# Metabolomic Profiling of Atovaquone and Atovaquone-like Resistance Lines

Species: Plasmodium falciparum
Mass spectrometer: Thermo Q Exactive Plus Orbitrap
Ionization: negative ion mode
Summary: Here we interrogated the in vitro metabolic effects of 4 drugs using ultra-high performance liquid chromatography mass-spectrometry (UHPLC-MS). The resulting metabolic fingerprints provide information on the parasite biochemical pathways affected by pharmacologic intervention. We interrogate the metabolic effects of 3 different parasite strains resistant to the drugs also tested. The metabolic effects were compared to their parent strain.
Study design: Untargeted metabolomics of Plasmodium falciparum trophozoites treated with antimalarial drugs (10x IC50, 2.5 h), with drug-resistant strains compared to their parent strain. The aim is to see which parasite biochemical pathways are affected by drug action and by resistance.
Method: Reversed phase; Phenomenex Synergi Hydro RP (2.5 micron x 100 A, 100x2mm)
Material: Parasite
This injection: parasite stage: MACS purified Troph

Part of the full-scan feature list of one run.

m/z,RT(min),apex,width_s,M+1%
211.010,5.85,7.9e5,157,8
445.053,5.93,9.4e6,18,12
164.072,5.96,4.2e7,8,10
246.075,5.96,2.0e6,11,12
351.133,5.96,8.0e5,7,22
260.059,5.96,7.4e5,8,11
195.051,6.01,1.0e7,14,7
425.081,6.01,1.0e6,13,-
151.061,6.05,2.4e6,58,6
135.030,6.13,1.2e6,10,5
247.093,6.23,1.6e6,7,10
267.073,6.27,4.9e6,6,10
231.099,6.29,1.3e6,11,10
217.003,6.45,3.7e6,134,-
155.002,6.45,9.7e5,44,-
232.975,6.46,8.2e5,39,7
158.939,6.64,2.4e6,150,2
178.973,6.67,2.7e6,13,3
254.959,6.67,7.3e5,13,-
174.947,6.71,1.0e6,20,-
216.928,6.72,1.9e6,15,-
314.905,6.73,1.3e6,15,-
160.935,6.76,2.0e6,54,-
412.882,6.77,1.4e6,48,-
216.854,6.79,7.3e5,25,-
481.091,6.83,9.6e5,5,17
196.894,6.90,7.2e6,41,-
96.960,6.90,8.2e5,3,-
96.960,6.94,8.9e5,3,-
96.960,6.96,1.0e6,5,-
197.895,6.96,8.2e5,39,16
96.979,6.96,7.7e5,3,-
294.927,7.01,2.2e6,29,-
96.959,7.02,7.7e5,3,-
96.979,7.03,1.3e6,6,-
174.947,7.03,8.2e5,16,-
194.946,7.04,2.0e8,29,0
292.923,7.04,8.7e7,29,0
176.936,7.04,4.7e7,29,0
116.928,7.04,1.2e7,302,-
